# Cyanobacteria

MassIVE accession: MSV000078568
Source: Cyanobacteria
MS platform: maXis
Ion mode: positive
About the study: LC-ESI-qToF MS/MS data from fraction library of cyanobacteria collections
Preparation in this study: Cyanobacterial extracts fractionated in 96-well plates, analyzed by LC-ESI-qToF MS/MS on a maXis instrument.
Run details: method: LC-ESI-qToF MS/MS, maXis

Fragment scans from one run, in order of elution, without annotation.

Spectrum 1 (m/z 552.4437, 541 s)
111.120 49
125.098 32
135.115 41
143.085 41
149.022 35
163.094 33
165.131 36
167.106 35
183.080 38
205.121 49
217.160 35
223.100 38
223.139 39
229.193 35
262.163 40
264.164 35
286.188 40
293.244 36
302.319 35
352.232 78
353.231 38
368.267 37
369.230 43
415.912 34
506.355 100
524.374 58
525.371 72
550.624 47

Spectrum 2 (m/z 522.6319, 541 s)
91.056 56
133.135 74
135.115 58
153.109 71
167.070 64
173.075 58
175.107 57
181.026 61
193.992 65
196.102 57
235.131 96
263.156 65
279.086 57
319.225 100
331.195 68
337.172 65
387.236 60
415.279 58
415.308 92
433.928 61
463.323 69
465.288 65
476.323 71
482.830 75
494.239 64
519.318 90
519.390 73
520.370 74

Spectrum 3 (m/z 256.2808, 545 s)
97.066 93
97.099 74
107.087 100
109.098 65
113.062 65
121.099 68
122.106 74
129.140 72
131.104 79
135.115 77
146.099 90
153.129 72
163.155 97
187.024 75
191.186 74
195.205 68
204.181 81
209.186 88
211.190 65
225.138 74
238.250 77
239.151 63
239.178 65

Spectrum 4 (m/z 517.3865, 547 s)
129.068 8
151.072 14
194.090 18
197.115 8
223.126 12
234.156 17
235.129 27
236.132 17
263.164 8
274.190 20
275.161 100
276.165 16
277.167 8
301.171 8
306.181 11
315.192 77
316.192 24
317.193 12
343.225 13
344.227 15
345.236 32
350.760 8
405.269 10
471.340 33
472.346 11
476.228 9
503.372 9
515.331 19

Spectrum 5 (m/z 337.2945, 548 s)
109.100 23
131.090 19
139.080 14
155.112 15
157.109 18
159.108 14
175.154 21
177.127 14
178.167 14
192.990 17
193.162 14
195.169 14
196.849 14
207.181 14
253.256 17
276.241 21
277.250 100
278.248 16
279.212 15
291.229 14
293.253 21
305.253 19
319.226 21
319.264 24
320.263 20
335.216 31
335.255 14
335.291 29

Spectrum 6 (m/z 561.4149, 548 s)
159.078 3
165.090 3
194.135 3
219.099 3
223.128 6
233.152 3
234.157 3
235.131 4
236.135 3
239.125 4
241.135 3
273.182 7
275.159 6
275.202 4
315.192 100
316.195 33
317.197 7
343.221 18
344.227 13
345.240 8
346.233 5
347.240 6
395.211 5
515.369 96
516.372 44
517.374 8
558.555 3
559.568 3

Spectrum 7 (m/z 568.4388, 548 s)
107.089 32
159.110 26
172.075 36
189.090 24
198.128 61
210.130 25
238.114 24
245.189 25
254.160 24
305.256 25
312.192 26
320.239 26
337.244 25
340.226 100
344.216 29
345.229 24
354.244 28
358.237 53
368.258 58
442.379 24
477.320 40
520.381 25
522.353 30
523.358 49
540.363 62
551.420 26
566.329 25
566.363 31

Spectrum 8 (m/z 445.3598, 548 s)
126.099 38
133.103 33
135.112 27
141.160 27
149.131 31
151.150 34
158.963 31
180.111 29
191.949 34
197.095 29
209.148 38
230.158 27
237.090 33
243.944 29
253.174 28
259.143 39
275.161 100
313.170 64
313.209 35
341.238 33
345.232 31
357.267 35
371.190 29
434.437 32
442.266 30
442.304 30
443.154 27
443.312 96

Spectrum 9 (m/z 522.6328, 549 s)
129.068 60
157.062 56
161.128 73
168.077 71
168.116 57
183.829 58
201.096 74
220.164 65
223.062 56
223.136 58
235.128 79
257.163 70
271.138 64
295.110 60
303.268 100
305.163 64
316.195 60
319.222 55
335.292 57
405.667 55
433.285 62
446.372 56
461.359 64
476.288 57
498.486 64
503.318 88
507.999 55
520.315 81

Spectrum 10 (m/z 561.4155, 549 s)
173.089 2
195.128 2
239.125 4
247.167 2
273.182 6
275.160 9
287.199 3
301.212 2
315.193 74
316.195 13
343.222 17
344.229 11
345.237 8
361.236 3
365.264 3
395.209 4
515.370 100
516.373 33
517.372 7

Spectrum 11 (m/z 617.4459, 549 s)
206.131 10
209.144 9
219.096 11
222.118 9
234.161 19
235.128 13
273.183 16
275.160 100
276.167 10
279.158 24
291.138 11
295.147 34
296.963 11
297.171 14
315.192 61
316.194 14
343.218 16
344.230 24
345.239 25
349.274 9
365.259 12
400.274 15
439.287 9
515.368 37
516.375 12
571.395 62
572.396 15
615.380 11

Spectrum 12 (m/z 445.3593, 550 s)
107.968 20
109.063 20
149.100 28
165.164 20
173.096 21
185.129 19
187.000 21
192.104 22
226.942 19
233.151 22
235.127 21
236.138 22
240.173 22
241.127 20
247.178 22
254.137 28
264.934 18
273.166 21
275.160 100
303.185 24
315.232 25
319.152 18
332.229 32
337.274 22
377.311 29
427.242 22
443.145 22
443.309 72
